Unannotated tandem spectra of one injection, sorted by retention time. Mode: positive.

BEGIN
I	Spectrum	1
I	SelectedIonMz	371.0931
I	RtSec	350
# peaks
73.015	0.225
91.028	0.164
149.024	0.089
151.000	0.046
167.033	0.149
169.013	0.057
223.045	0.046
225.025	0.045
250.952	0.067
252.023	0.049
265.003	0.054
266.005	0.059
266.985	0.512
267.985	0.077
268.966	0.384
269.967	0.130
270.960	0.060
281.043	0.120
283.022	0.091
284.997	1.000
285.999	0.198
286.997	0.124
299.050	0.382
300.053	0.043
301.049	0.086
303.009	0.089
355.061	0.068
END

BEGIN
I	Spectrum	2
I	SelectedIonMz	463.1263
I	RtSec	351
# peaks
149.021	0.055
167.034	0.074
207.014	0.167
223.047	0.463
224.048	0.130
225.026	1.000
226.027	0.221
227.021	0.113
266.985	0.072
281.038	0.225
282.039	0.079
283.021	0.117
284.998	0.140
285.998	0.043
299.050	0.916
300.051	0.315
301.047	0.149
355.060	0.072
END

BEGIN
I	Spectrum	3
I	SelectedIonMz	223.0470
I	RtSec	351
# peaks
73.015	0.090
91.028	0.052
132.989	0.059
151.000	0.081
169.012	0.108
180.959	0.054
190.982	0.801
191.981	0.090
192.961	0.043
192.980	0.044
194.980	0.057
196.955	0.082
207.015	0.696
208.016	0.086
208.994	1.000
209.995	0.095
210.992	0.119
214.970	0.058
END

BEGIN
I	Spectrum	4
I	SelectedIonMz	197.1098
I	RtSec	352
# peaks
70.033	0.320
72.048	0.112
91.022	0.052
98.030	0.413
100.046	0.079
124.085	0.375
137.046	0.055
141.116	0.103
153.043	0.231
154.051	1.000
155.059	0.091
169.112	0.276
195.093	0.053
197.110	0.328
END

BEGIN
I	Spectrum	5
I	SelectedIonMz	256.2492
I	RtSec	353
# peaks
69.037	0.015
83.055	0.015
88.045	0.133
100.046	0.018
102.063	0.122
111.057	0.018
116.079	0.042
130.098	0.033
130.978	0.023
144.114	0.018
158.131	0.029
172.147	0.016
238.235	0.015
256.248	1.000
END

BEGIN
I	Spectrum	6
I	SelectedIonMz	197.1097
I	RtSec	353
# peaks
70.032	0.422
72.048	0.134
98.031	0.630
100.046	0.069
112.001	0.061
124.086	0.441
126.052	0.066
137.048	0.063
141.115	0.119
153.042	0.117
153.118	0.055
154.051	1.000
169.111	0.289
195.093	0.071
197.108	0.166
END

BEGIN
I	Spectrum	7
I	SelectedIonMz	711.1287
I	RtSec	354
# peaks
86.066	0.010
201.103	0.024
224.050	0.011
231.061	0.017
286.998	0.009
302.104	0.014
341.267	0.017
379.333	0.010
417.133	0.013
519.250	0.010
530.220	0.011
537.483	0.019
538.484	0.009
711.130	1.000
END

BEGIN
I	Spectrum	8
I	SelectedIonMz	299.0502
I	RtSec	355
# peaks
73.014	0.118
170.996	0.042
190.982	0.059
207.014	0.182
208.014	0.044
208.993	0.098
223.014	0.062
225.027	0.743
226.026	0.132
227.011	0.199
228.008	0.049
228.985	0.044
246.994	0.047
248.976	0.209
249.975	0.078
256.249	0.091
265.006	0.407
266.005	0.074
266.986	1.000
267.986	0.248
268.982	0.166
281.038	0.328
282.042	0.063
283.018	0.915
284.020	0.197
285.012	0.221
286.010	0.050
299.050	0.875
END

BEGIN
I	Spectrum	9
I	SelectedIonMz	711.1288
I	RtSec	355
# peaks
201.105	0.009
223.047	0.019
231.063	0.016
285.000	0.009
302.104	0.016
341.261	0.023
342.259	0.011
356.064	0.009
378.322	0.010
399.130	0.013
416.029	0.017
417.132	0.011
519.267	0.011
523.465	0.014
530.221	0.009
695.119	0.009
708.371	0.012
711.128	1.000
END

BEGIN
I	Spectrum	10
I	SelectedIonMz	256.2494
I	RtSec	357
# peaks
83.058	0.048
88.046	0.162
102.063	0.104
130.097	0.131
130.975	0.051
256.249	1.000
END

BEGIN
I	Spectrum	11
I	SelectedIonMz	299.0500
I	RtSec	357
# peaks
73.015	0.100
91.026	0.091
190.982	0.060
192.963	0.065
207.013	0.205
208.995	0.055
225.025	0.586
226.028	0.111
227.007	0.216
228.009	0.050
228.984	0.073
248.973	0.254
249.976	0.087
265.006	0.432
266.006	0.128
266.985	1.000
267.985	0.157
268.980	0.200
281.038	0.363
282.043	0.082
283.017	0.821
284.020	0.175
285.015	0.134
299.050	0.919
END

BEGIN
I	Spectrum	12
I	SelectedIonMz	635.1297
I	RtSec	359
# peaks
223.041	0.013
224.045	0.015
268.982	0.013
283.032	0.015
286.002	0.011
299.053	0.016
304.250	0.082
305.249	0.025
353.257	0.254
354.259	0.068
355.060	0.019
355.263	0.019
356.062	0.015
357.061	0.026
361.010	0.010
431.075	0.010
633.164	0.020
633.449	0.070
635.129	1.000
END

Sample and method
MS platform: impact HD
Preparation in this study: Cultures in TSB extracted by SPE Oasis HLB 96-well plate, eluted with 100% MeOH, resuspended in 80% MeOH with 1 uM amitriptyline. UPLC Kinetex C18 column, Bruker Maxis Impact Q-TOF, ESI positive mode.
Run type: pooled QC
Project: Human Skin Microbiome Isolates
MassIVE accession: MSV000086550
